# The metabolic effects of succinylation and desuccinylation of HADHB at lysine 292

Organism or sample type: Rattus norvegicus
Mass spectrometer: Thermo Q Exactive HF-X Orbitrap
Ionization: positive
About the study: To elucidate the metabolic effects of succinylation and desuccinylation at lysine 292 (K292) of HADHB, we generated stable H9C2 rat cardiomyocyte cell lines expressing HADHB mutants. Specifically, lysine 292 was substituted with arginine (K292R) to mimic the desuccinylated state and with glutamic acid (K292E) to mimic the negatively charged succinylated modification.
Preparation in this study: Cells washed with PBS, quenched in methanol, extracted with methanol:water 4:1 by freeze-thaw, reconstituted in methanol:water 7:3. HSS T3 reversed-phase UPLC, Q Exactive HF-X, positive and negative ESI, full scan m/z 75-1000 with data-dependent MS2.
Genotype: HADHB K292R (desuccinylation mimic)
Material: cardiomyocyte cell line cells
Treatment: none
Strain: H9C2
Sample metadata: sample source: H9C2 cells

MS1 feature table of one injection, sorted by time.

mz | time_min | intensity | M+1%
224.0642 | 1.12 | 6.5e5 | -
113.0713 | 1.12 | 5.2e5 | -
115.0756 | 1.13 | 6.5e6 | 11
445.1203 | 1.13 | 5.7e6 | 48
108.0811 | 1.13 | 4.9e6 | -
99.0808 | 1.13 | 4.4e6 | -
241.0234 | 1.13 | 4.3e6 | -
88.0400 | 1.13 | 4.2e6 | -
223.0640 | 1.13 | 4.1e6 | -
81.0704 | 1.13 | 3.6e6 | -
172.0402 | 1.13 | 3.3e6 | -
143.1070 | 1.13 | 3.2e6 | -
355.0705 | 1.13 | 2.8e6 | -
374.0379 | 1.13 | 2.2e6 | -
115.0392 | 1.13 | 2.1e6 | -
83.0497 | 1.13 | 1.6e6 | -
135.0806 | 1.13 | 1.5e6 | -
372.1017 | 1.13 | 1.3e6 | -
149.0962 | 1.13 | 1.1e6 | -
125.0216 | 1.13 | 9.4e5 | -
635.1425 | 1.14 | 6.0e6 | -
203.2233 | 1.14 | 4.7e6 | -
90.0457 | 1.14 | 4.7e6 | -
214.0867 | 1.14 | 4.4e6 | -
168.0658 | 1.14 | 3.3e6 | -
686.0944 | 1.14 | 3.1e6 | -
185.1649 | 1.14 | 2.9e6 | -
129.1387 | 1.14 | 2.8e6 | -
127.0756 | 1.14 | 2.6e6 | -
85.0289 | 1.14 | 2.6e6 | -
135.0440 | 1.14 | 1.9e6 | -
121.0649 | 1.15 | 6.7e6 | -
104.0534 | 1.15 | 6.4e6 | -
179.0481 | 1.15 | 5.5e6 | -
201.0527 | 1.15 | 5.0e6 | -
233.0586 | 1.15 | 4.3e6 | -
152.0708 | 1.15 | 3.8e6 | -
77.0212 | 1.15 | 3.1e6 | -
215.0160 | 1.15 | 2.9e6 | -
157.1223 | 1.15 | 2.2e6 | -
113.0351 | 1.17 | 5.2e6 | -
110.0603 | 1.17 | 3.0e6 | -
426.9924 | 1.17 | 2.8e6 | -
294.2273 | 1.17 | 2.1e6 | -
118.0652 | 1.18 | 5.8e6 | -
508.0048 | 1.18 | 4.6e6 | -
131.1179 | 1.18 | 4.1e6 | -
96.0374 | 1.18 | 3.6e6 | -
137.0595 | 1.18 | 3.1e6 | -
164.0423 | 1.18 | 3.0e6 | -
109.0650 | 1.18 | 2.6e6 | -
114.0553 | 1.18 | 2.6e6 | -
185.0608 | 1.18 | 1.8e6 | -
166.0666 | 1.19 | 6.6e6 | -
171.0561 | 1.19 | 2.7e6 | -
262.9061 | 1.20 | 3.8e6 | -
132.1219 | 1.20 | 3.3e6 | -
86.0909 | 1.20 | 3.0e6 | -
212.0433 | 1.20 | 2.7e6 | -
85.0765 | 1.22 | 3.5e6 | -
137.1325 | 1.22 | 3.3e6 | -
94.1381 | 1.22 | 2.5e6 | -
161.1275 | 1.23 | 8.1e6 | -
240.9256 | 1.23 | 2.1e6 | -
291.9071 | 1.23 | 1.7e6 | -
172.9567 | 1.24 | 3.5e6 | -
294.1550 | 1.24 | 3.1e6 | -
144.0657 | 1.24 | 2.6e6 | -
146.0812 | 1.24 | 2.3e6 | -
127.0756 | 1.24 | 2.0e6 | -
276.1444 | 1.24 | 2.0e6 | -
119.0854 | 1.24 | 1.7e6 | -
115.0391 | 1.25 | 1.8e6 | -
174.9537 | 1.27 | 1.2e6 | -
100.9888 | 1.27 | 1.2e6 | -
133.0322 | 1.28 | 2.7e6 | -
128.0709 | 1.28 | 2.3e6 | -
217.0474 | 1.28 | 2.1e6 | -
135.0807 | 1.28 | 1.4e6 | -
299.5109 | 1.28 | 1.3e6 | -
215.0160 | 1.28 | 1.1e6 | -
210.0246 | 1.28 | 1.0e6 | -
173.9847 | 1.29 | 3.8e6 | -
635.1414 | 1.29 | 2.1e6 | -
134.0449 | 1.29 | 1.8e6 | -
184.0837 | 1.29 | 1.2e6 | -
238.1478 | 1.29 | 1.1e6 | -
198.0974 | 1.29 | 1.1e6 | -
229.1436 | 1.29 | 1.0e6 | -
81.0535 | 1.29 | 9.1e5 | -
115.0705 | 1.29 | 8.0e5 | -
147.1129 | 1.30 | 6.3e6 | -
620.9342 | 1.30 | 5.7e6 | -
658.8907 | 1.30 | 2.9e6 | -
302.1442 | 1.30 | 1.3e6 | -
215.1639 | 1.30 | 9.4e5 | -
123.0446 | 1.32 | 7.9e6 | -
147.0440 | 1.32 | 3.1e6 | -
283.1644 | 1.32 | 2.0e6 | -
218.9846 | 1.32 | 1.8e6 | -
124.0395 | 1.32 | 1.6e6 | -
142.0264 | 1.32 | 1.5e6 | -
164.1270 | 1.32 | 1.1e6 | -
472.0018 | 1.32 | 8.3e5 | -
245.1371 | 1.32 | 7.9e5 | -
142.0862 | 1.32 | 7.0e5 | -
159.0652 | 1.32 | 6.6e5 | -
248.0322 | 1.33 | 4.6e6 | -
145.1224 | 1.33 | 1.3e6 | -
284.0980 | 1.33 | 1.2e6 | -
151.0052 | 1.33 | 1.1e6 | -
98.9771 | 1.33 | 1.0e6 | -
102.0595 | 1.33 | 9.5e5 | -
116.5243 | 1.33 | 8.3e5 | -
124.0757 | 1.33 | 7.5e5 | -
324.0689 | 1.34 | 4.9e6 | -
288.6787 | 1.34 | 3.4e6 | 37
220.1180 | 1.34 | 3.1e6 | -
645.1310 | 1.34 | 3.0e6 | 31
364.1174 | 1.34 | 2.5e6 | -
176.0659 | 1.34 | 1.7e6 | -
332.9339 | 1.34 | 1.5e6 | -
152.0565 | 1.34 | 1.4e6 | -
139.0755 | 1.34 | 1.3e6 | -
111.0919 | 1.34 | 1.1e6 | -
162.0760 | 1.34 | 1.1e6 | -
100.0397 | 1.34 | 9.9e5 | -
163.1410 | 1.34 | 8.0e5 | -
167.0699 | 1.34 | 7.0e5 | -
86.0605 | 1.35 | 7.5e6 | -
195.0648 | 1.35 | 6.0e6 | -
280.1631 | 1.35 | 3.5e6 | -
300.6771 | 1.35 | 2.9e6 | 43
127.1118 | 1.35 | 1.9e6 | -
189.1118 | 1.35 | 1.9e6 | -
452.2516 | 1.35 | 1.7e6 | -
96.0451 | 1.35 | 1.4e6 | -
161.0807 | 1.35 | 1.1e6 | -
158.0812 | 1.35 | 1.1e6 | -
170.0792 | 1.35 | 1.1e6 | -
262.1642 | 1.35 | 1.0e6 | -
483.9916 | 1.35 | 9.3e5 | -
91.5052 | 1.35 | 8.1e5 | -
104.0425 | 1.35 | 7.0e5 | -
245.0774 | 1.35 | 6.9e5 | -
322.1064 | 1.35 | 6.8e5 | -
113.1078 | 1.35 | 6.2e5 | -
226.1233 | 1.37 | 6.7e6 | -
227.1258 | 1.37 | 5.4e6 | 12
253.9503 | 1.37 | 3.6e6 | -
186.1181 | 1.37 | 2.0e6 | -
183.1101 | 1.37 | 1.9e6 | -
271.0917 | 1.37 | 1.7e6 | -
355.0704 | 1.37 | 1.6e6 | -
621.9390 | 1.37 | 1.3e6 | -
597.9078 | 1.37 | 8.8e5 | -
241.2169 | 1.37 | 7.9e5 | -
234.1337 | 1.37 | 7.5e5 | -
95.0690 | 1.37 | 7.3e5 | -
215.9949 | 1.37 | 6.8e5 | -
110.0718 | 1.37 | 6.7e5 | -
139.0504 | 1.37 | 5.7e5 | -
405.0094 | 1.38 | 2.6e6 | -
208.1128 | 1.38 | 2.3e6 | -
348.9904 | 1.38 | 1.4e6 | -
381.2143 | 1.38 | 1.4e6 | -
97.0290 | 1.38 | 1.3e6 | -
203.0818 | 1.38 | 1.1e6 | -
127.0505 | 1.38 | 1.0e6 | -
350.9869 | 1.38 | 9.7e5 | -
213.1852 | 1.38 | 8.6e5 | -
221.1538 | 1.38 | 7.9e5 | -
83.0861 | 1.38 | 7.7e5 | -
338.3418 | 1.38 | 6.2e5 | -
156.0655 | 1.38 | 5.2e5 | -
313.2361 | 1.38 | 4.9e5 | -
176.0376 | 1.39 | 7.2e6 | -
221.0924 | 1.39 | 2.6e6 | -
189.1235 | 1.39 | 1.9e6 | -
98.0968 | 1.39 | 8.7e5 | -
150.0913 | 1.39 | 6.4e5 | -
234.9570 | 1.40 | 5.0e6 | -
188.1645 | 1.40 | 8.5e5 | -
233.1166 | 1.40 | 6.7e5 | -
205.0966 | 1.40 | 6.6e5 | -
125.0711 | 1.40 | 6.4e5 | -
211.1330 | 1.40 | 5.7e5 | -
503.1058 | 1.40 | 5.2e5 | -
162.0583 | 1.42 | 6.6e6 | -
129.1277 | 1.42 | 2.2e6 | -
113.0964 | 1.42 | 1.1e6 | -
115.0948 | 1.42 | 1.1e6 | -
192.0954 | 1.42 | 9.7e5 | -
224.0921 | 1.42 | 8.1e5 | -
122.5475 | 1.42 | 7.8e5 | -
275.9352 | 1.42 | 6.9e5 | -
165.0908 | 1.42 | 6.8e5 | -
137.0251 | 1.42 | 6.1e5 | -
197.1174 | 1.42 | 5.4e5 | -
138.0492 | 1.42 | 5.2e5 | -
